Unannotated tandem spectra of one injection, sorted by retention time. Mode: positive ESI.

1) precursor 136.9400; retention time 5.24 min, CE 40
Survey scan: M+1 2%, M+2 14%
131.392 100
117.271 83
102.327 80
90.560 88
80.828 85
74.190 78
73.529 80
63.899 68
58.253 77
54.498 79

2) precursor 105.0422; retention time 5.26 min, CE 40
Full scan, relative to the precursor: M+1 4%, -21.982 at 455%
70.732 36
64.016 100
57.461 30

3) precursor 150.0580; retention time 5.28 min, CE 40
150.055 100
132.102 37
56.050 37

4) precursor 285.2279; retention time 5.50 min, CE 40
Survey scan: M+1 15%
59.061 100

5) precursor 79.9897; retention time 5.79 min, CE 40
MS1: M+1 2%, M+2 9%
80.049 100

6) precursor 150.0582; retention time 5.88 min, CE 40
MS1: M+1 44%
132.103 94
128.163 56
104.053 100
99.888 63
61.011 48
56.050 99

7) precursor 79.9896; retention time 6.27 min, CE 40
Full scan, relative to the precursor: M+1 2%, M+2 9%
77.324 95
65.998 100
60.762 88

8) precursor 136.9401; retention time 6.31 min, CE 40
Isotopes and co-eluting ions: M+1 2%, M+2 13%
110.166 91
83.941 100
70.112 83
67.194 82
64.669 86
63.386 93
54.795 77

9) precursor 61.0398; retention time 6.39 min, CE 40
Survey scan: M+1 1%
61.040 100
56.718 1
53.322 1

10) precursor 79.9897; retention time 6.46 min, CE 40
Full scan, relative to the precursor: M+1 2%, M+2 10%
56.492 100
53.979 100

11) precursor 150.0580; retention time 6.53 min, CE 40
133.031 36
132.102 37
104.053 99
91.892 28
86.060 48
61.011 37
56.050 100

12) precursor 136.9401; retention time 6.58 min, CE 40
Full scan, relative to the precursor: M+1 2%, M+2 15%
125.781 100
115.167 94
97.419 88
92.612 81
80.471 89
69.212 91
66.431 74
62.061 82
60.415 85
54.237 74
53.415 68
51.699 73
50.258 76

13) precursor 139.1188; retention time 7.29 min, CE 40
92.110 100

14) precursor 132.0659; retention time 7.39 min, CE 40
86.096 100
69.070 8

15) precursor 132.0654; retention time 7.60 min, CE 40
86.096 100
69.070 8

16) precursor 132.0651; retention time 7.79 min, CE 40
86.096 100
69.070 6

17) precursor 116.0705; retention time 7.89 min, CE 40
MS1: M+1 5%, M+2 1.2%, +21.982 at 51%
116.071 27
70.065 100

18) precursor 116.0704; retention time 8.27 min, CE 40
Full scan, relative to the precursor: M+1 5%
116.071 29
70.065 100

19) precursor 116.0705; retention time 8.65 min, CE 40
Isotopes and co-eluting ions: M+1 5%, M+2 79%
116.071 27
70.065 100

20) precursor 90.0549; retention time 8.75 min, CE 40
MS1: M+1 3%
90.055 65
72.081 100

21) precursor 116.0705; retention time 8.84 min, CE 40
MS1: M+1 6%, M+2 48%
116.071 26
70.065 100

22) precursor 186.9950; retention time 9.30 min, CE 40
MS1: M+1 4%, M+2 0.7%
127.408 4
107.655 4
104.992 100
66.935 4
59.335 3
56.587 3

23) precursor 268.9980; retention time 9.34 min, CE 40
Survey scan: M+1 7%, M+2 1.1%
104.992 100

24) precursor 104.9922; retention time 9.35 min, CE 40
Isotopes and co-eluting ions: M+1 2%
65.511 100
59.982 95
58.194 89
51.628 76

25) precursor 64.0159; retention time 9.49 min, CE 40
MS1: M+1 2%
56.841 97
53.393 87
52.128 100

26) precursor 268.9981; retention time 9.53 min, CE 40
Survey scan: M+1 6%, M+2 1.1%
104.992 100

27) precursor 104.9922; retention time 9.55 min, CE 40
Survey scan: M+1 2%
91.119 86
84.943 90
80.743 94
79.137 100
75.706 92
66.864 94
64.050 82
58.846 96
57.290 91

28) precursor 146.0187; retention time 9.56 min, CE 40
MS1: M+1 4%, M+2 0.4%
142.878 10
116.061 9
104.992 100
91.180 9
72.224 9
67.817 8
61.872 7

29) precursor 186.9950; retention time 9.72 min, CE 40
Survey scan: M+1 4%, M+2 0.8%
148.208 3
128.689 4
112.034 4
104.992 100
65.172 4
55.871 3
53.325 3
50.834 3

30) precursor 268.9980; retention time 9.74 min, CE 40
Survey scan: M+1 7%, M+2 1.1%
104.992 100

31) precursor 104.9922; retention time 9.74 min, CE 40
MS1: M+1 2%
84.167 100
57.040 85
55.514 88
55.290 84
53.953 77

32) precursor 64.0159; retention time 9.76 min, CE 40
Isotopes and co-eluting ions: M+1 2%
57.419 100

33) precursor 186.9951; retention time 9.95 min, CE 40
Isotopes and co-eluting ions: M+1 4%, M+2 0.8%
104.992 100
62.991 3
61.638 3
61.601 3
58.116 4
55.390 3

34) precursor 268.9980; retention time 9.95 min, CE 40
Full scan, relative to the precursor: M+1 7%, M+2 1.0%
104.992 100

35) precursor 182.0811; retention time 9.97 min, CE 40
150.355 100
116.985 95
103.578 87
86.055 74
78.455 80
50.975 69
50.281 73

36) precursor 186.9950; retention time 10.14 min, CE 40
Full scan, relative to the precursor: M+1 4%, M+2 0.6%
165.155 5
134.206 5
107.386 4
104.992 100
78.324 4
74.544 4
69.000 4
61.162 4
58.305 4
54.148 4
53.335 4
50.844 3

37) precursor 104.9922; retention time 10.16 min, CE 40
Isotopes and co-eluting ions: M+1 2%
75.979 100
59.827 93
52.927 80

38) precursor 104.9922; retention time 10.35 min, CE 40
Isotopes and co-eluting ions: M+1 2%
90.570 95
72.822 97
72.271 89
64.998 89
64.815 86
64.016 100
60.619 93
56.346 83

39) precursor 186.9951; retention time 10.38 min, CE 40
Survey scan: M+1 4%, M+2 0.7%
122.574 5
104.992 100
76.998 5
56.748 4
50.516 4

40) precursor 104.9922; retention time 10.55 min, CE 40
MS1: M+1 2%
86.865 76
84.052 82
77.243 100
62.105 67
59.348 64
57.357 68
57.191 67
54.902 64

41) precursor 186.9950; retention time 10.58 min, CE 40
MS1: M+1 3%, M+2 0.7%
127.168 7
104.992 100
88.021 10
68.143 6
60.107 6

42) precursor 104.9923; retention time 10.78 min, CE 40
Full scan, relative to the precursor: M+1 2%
101.612 81
96.379 73
88.830 100
83.823 86
74.591 70
59.018 57
52.631 65

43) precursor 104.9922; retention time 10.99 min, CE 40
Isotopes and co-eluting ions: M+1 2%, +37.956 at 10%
87.588 100
64.016 92

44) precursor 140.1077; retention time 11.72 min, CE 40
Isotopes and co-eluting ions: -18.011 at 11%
122.097 5
122.084 36
75.076 100

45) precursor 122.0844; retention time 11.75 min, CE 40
122.084 23
75.076 100

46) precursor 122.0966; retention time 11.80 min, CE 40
122.098 8
75.076 100

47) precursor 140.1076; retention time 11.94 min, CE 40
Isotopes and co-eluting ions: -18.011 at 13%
122.084 38
75.076 100

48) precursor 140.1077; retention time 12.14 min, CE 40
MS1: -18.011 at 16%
122.084 37
75.076 100

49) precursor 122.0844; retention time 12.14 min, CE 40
122.085 20
104.087 2
75.076 100

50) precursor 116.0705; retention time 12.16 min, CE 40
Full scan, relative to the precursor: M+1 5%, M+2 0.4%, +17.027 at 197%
116.071 26
70.065 100

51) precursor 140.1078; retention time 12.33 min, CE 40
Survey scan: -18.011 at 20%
122.084 40
75.076 100

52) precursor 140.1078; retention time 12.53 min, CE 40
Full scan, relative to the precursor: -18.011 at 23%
122.084 38
75.076 100

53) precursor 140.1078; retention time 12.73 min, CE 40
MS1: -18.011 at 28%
122.097 5
122.084 36
75.076 100

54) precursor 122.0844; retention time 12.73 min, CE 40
122.084 14
104.087 3
75.076 100

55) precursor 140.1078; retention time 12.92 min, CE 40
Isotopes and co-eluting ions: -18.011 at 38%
122.097 5
122.084 37
75.076 100

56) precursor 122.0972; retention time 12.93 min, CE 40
122.098 16
104.087 4
75.076 100

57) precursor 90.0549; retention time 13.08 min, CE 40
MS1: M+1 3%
90.055 8
72.081 100

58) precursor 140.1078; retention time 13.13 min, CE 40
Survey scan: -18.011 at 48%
122.097 5
122.084 39
75.076 100

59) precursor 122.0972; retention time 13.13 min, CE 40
122.098 19
104.087 5
75.076 100

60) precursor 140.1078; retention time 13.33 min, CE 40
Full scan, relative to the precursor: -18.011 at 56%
122.084 43
75.076 100

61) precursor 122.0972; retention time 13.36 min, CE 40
122.098 20
104.087 4
75.076 100

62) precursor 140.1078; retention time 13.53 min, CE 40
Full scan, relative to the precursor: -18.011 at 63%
122.084 42
75.076 100

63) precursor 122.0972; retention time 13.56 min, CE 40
122.098 19
104.087 5
75.076 100

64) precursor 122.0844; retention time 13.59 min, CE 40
122.084 8
104.087 5
75.076 100

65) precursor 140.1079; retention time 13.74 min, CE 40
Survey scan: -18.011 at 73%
122.097 6
122.084 38
75.076 100

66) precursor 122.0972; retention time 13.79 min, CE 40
122.098 20
104.087 4
104.070 3
75.076 100

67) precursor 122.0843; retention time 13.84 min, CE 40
122.084 10
104.087 5
104.071 3
75.076 100

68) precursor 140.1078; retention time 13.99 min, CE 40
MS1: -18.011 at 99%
122.097 6
122.084 40
75.076 100

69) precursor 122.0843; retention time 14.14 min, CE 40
122.084 9
104.087 5
104.070 3
75.076 100

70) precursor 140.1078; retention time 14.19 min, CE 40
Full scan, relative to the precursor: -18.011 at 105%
122.097 5
122.084 38
75.076 100

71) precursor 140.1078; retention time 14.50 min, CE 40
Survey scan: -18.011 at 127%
122.084 42
75.076 100

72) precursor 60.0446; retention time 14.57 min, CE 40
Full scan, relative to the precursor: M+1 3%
60.064 40
60.058 14
60.045 100

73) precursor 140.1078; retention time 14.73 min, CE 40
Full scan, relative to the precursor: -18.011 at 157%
122.097 5
122.084 41
75.076 100

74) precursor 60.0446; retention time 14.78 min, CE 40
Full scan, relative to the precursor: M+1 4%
60.045 100
53.072 1
51.282 1

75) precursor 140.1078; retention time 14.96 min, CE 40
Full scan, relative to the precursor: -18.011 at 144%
140.108 2
122.084 38
75.076 100

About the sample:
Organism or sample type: Mus musculus
Instrument: Thermo Q Exactive Orbitrap
Time: 2 hours after treatment
Material: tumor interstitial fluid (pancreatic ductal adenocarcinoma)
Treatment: vehicle (saline, oral gavage)
Sample: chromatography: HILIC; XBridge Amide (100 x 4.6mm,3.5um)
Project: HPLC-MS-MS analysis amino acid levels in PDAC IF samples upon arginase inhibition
